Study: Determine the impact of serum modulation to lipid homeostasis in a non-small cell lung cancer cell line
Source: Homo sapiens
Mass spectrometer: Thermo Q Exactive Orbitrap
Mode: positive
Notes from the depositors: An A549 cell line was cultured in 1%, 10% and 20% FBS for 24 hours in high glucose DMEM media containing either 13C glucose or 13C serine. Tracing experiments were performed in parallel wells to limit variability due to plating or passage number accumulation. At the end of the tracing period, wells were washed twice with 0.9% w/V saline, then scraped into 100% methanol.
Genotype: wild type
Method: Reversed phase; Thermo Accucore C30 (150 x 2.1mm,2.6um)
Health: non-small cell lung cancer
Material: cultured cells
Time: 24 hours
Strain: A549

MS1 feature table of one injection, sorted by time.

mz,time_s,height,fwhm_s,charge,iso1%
962.816,1424,1.1e5,7,-,-
956.805,1425,1.9e5,7,1,68
965.827,1425,1.2e5,6,-,-
899.868,1425,9.0e5,15,1,59
898.784,1425,5.5e5,10,1,65
879.741,1425,2.1e5,16,1,72
898.725,1425,1.2e5,4,-,-
885.821,1426,1.0e6,14,1,76
897.861,1426,7.1e5,15,1,78
883.815,1426,6.4e5,13,1,76
882.750,1426,4.6e5,8,1,45
894.790,1426,2.2e5,14,1,54
890.776,1426,1.9e5,8,1,60
916.925,1426,1.3e5,9,-,-
886.760,1426,1.2e5,7,-,-
579.514,1426,1.1e5,24,-,-
859.745,1426,1.1e5,5,-,-
918.934,1426,1.1e5,6,-,-
903.882,1427,9.5e5,14,1,46
907.895,1427,5.3e5,15,1,54
911.908,1427,2.6e5,14,1,60
862.755,1427,1.7e5,7,1,82
927.881,1427,1.3e5,8,-,-
538.145,1427,1.2e5,190,-,-
855.793,1427,1.0e6,10,-,-
902.878,1427,5.3e5,14,-,-
869.779,1427,2.3e5,11,-,-
468.389,1427,1.1e5,233,-,-
856.796,1428,9.0e5,9,-,-
885.893,1428,8.6e5,11,1,64
870.782,1428,3.5e5,9,1,59
853.725,1428,3.5e5,10,1,58
866.768,1428,3.4e5,12,1,71
915.922,1428,2.3e5,15,-,-
917.928,1428,2.2e5,12,-,-
578.511,1428,1.6e5,10,-,-
322.174,1428,1.5e5,25,-,-
937.805,1428,1.3e5,6,-,-
897.932,1428,1.3e5,6,-,-
562.532,1428,1.1e5,5,-,-
856.735,1428,3.8e5,10,1,63
893.919,1428,3.7e5,12,-,-
864.763,1428,2.8e5,9,1,65
924.269,1428,1.1e5,10,-,-
889.906,1429,7.4e5,11,1,47
939.811,1429,1.9e5,9,1,72
993.888,1429,1.7e5,9,1,74
914.918,1429,1.2e5,14,-,-
860.748,1429,1.1e5,6,-,-
976.831,1429,9.6e5,8,1,71
895.926,1429,2.1e5,10,-,-
936.800,1429,1.8e5,7,-,-
830.720,1429,1.6e5,7,1,54
564.537,1429,1.2e5,9,-,-
989.874,1429,1.1e5,8,1,83
832.787,1430,9.0e5,7,-,-
868.775,1430,4.2e5,10,-,-
846.773,1430,2.0e5,10,1,50
919.935,1430,1.4e5,14,-,-
997.901,1430,1.1e5,4,-,-
857.871,1431,1.0e6,9,1,65
831.784,1431,1.0e6,7,-,-
861.884,1431,9.0e5,10,1,51
979.841,1431,6.8e5,7,1,67
830.780,1431,5.6e5,8,-,-
829.777,1431,5.3e5,7,-,-
865.897,1431,5.0e5,9,1,39
842.760,1431,2.4e5,8,1,55
1202.332,1431,2.2e5,11,-,-
838.747,1431,1.6e5,9,-,-
991.881,1431,1.6e5,6,-,-
894.922,1431,1.4e5,9,-,-
880.773,1431,1.4e5,10,-,-
869.910,1431,1.3e5,7,-,-
465.216,1431,1.1e5,119,-,-
961.852,1431,3.1e5,7,1,90
840.753,1431,2.0e5,9,1,74
827.710,1431,1.8e5,12,-,-
977.905,1431,1.6e5,7,-,-
955.772,1431,1.3e5,6,-,-
956.776,1431,1.3e5,5,-,-
837.744,1431,1.2e5,3,-,-
600.467,1431,1.1e5,86,-,-
963.859,1432,4.8e5,6,1,74
833.862,1432,4.2e5,7,1,56
815.802,1432,3.3e5,7,1,64
733.549,1432,1.6e5,24,-,-
975.898,1432,1.3e5,6,1,75
552.497,1432,1.2e5,7,-,-
888.443,1432,1.2e5,20,-,-
825.835,1432,5.2e5,7,1,55
969.879,1432,4.4e5,7,1,48
1202.832,1432,2.7e5,7,2,201
837.875,1432,2.7e5,6,1,36
959.846,1432,2.4e5,7,1,87
908.827,1432,1.4e5,8,-,-
900.800,1433,1.0e6,8,1,63
965.865,1433,6.0e5,7,1,66
821.822,1433,5.8e5,6,1,71
817.809,1433,4.1e5,7,1,67
811.788,1433,3.8e5,6,1,60
809.782,1433,3.1e5,7,1,63
801.693,1433,2.4e5,8,1,60
979.912,1433,1.8e5,7,-,-
973.893,1433,1.4e5,7,-,-
910.835,1433,1.3e5,5,-,-
905.757,1433,1.2e5,5,-,-
903.810,1433,9.3e5,9,1,58
819.816,1433,5.3e5,7,1,63
829.849,1433,4.9e5,6,1,59
917.857,1433,3.6e5,9,1,50
915.851,1433,2.9e5,29,1,91
807.775,1433,2.2e5,7,1,76
914.847,1433,1.9e5,20,-,-
805.767,1433,1.5e5,5,-,-
923.878,1433,1.4e5,28,-,-
937.844,1434,3.5e5,6,-,-
947.877,1434,1.8e5,6,1,66
944.866,1434,1.6e5,5,-,-
933.830,1434,1.6e5,5,1,68
929.897,1434,1.4e5,9,-,-
981.918,1434,1.3e5,7,-,-
516.292,1434,1.1e5,6,-,-
933.909,1434,1.1e5,10,-,-
941.857,1435,4.0e5,7,1,46
936.839,1435,2.0e5,5,-,-
953.896,1435,1.9e5,7,1,65
931.903,1435,1.5e5,9,-,-
939.851,1435,3.8e5,8,-,-
949.884,1435,2.4e5,8,1,57
907.824,1435,2.0e5,10,-,-
1002.846,1435,1.5e5,16,1,86
946.873,1436,1.1e5,6,-,-
1239.843,1442,2.5e5,6,2,156
914.761,1445,3.3e5,6,1,49
594.550,1445,2.1e5,6,-,-
921.867,1445,2.0e5,6,1,55
979.842,1446,3.5e5,9,1,68
977.835,1446,3.1e5,9,-,-
903.851,1446,1.6e5,12,-,-
993.889,1446,1.1e5,9,-,-
891.811,1447,5.4e5,9,1,58
888.801,1447,3.4e5,9,1,65
905.858,1447,1.4e5,15,1,56
901.844,1447,1.4e5,10,1,63
862.785,1449,6.8e5,8,1,59
875.829,1449,4.4e5,8,1,60
879.842,1449,4.1e5,8,1,46
871.815,1449,1.7e5,7,-,-
865.795,1449,7.4e5,9,1,50
568.533,1449,7.1e5,6,1,39
862.730,1449,6.1e5,7,1,64
872.819,1449,1.7e5,8,-,-
883.855,1449,1.6e5,9,1,50
961.853,1450,2.9e5,7,1,81
556.534,1450,2.7e5,12,1,36
940.776,1450,1.8e5,6,1,82
887.869,1450,1.5e5,10,1,60
973.895,1450,1.5e5,8,1,58
882.790,1450,1.4e5,11,1,56
840.796,1450,8.1e5,6,-,-
965.866,1450,6.7e5,7,1,60
963.860,1450,5.2e5,6,1,72
873.822,1450,3.0e5,8,1,77
918.840,1450,2.7e5,5,-,-
955.772,1450,1.8e5,8,1,61
552.274,1450,1.4e5,198,-,-
730.530,1450,1.3e5,16,-,-
958.782,1450,1.3e5,7,1,80
857.841,1450,1.2e5,9,-,-
298.081,1450,1.1e5,36,-,-
983.926,1450,1.1e5,5,-,-
891.882,1450,1.1e5,10,-,-
969.880,1451,4.9e5,8,1,51
836.770,1451,3.7e5,9,1,59
839.780,1451,2.5e5,8,-,-
853.826,1451,2.0e5,8,1,68
847.805,1451,1.7e5,8,1,82
859.846,1451,1.6e5,6,-,-
977.907,1451,1.4e5,6,1,64
981.919,1451,1.4e5,7,-,-
852.823,1451,1.3e5,8,-,-
972.891,1451,1.3e5,8,-,-
483.459,1451,1.1e5,33,-,-
929.826,1452,6.4e5,8,1,64
861.852,1452,1.5e5,7,1,61
865.865,1452,1.2e5,7,-,-
849.812,1452,2.2e5,8,1,75
960.790,1452,1.2e5,6,-,-
620.564,1452,1.2e5,6,-,-
926.816,1453,8.9e5,8,1,72
943.870,1453,4.2e5,8,1,54
947.880,1453,2.7e5,8,1,66
971.888,1453,2.4e5,8,-,-
1276.351,1453,2.0e5,15,2,131
846.801,1453,1.1e5,6,-,-
937.847,1453,3.5e5,8,1,75
371.162,1453,1.1e5,209,-,-
939.854,1454,4.3e5,8,1,80
935.839,1454,2.8e5,7,1,64
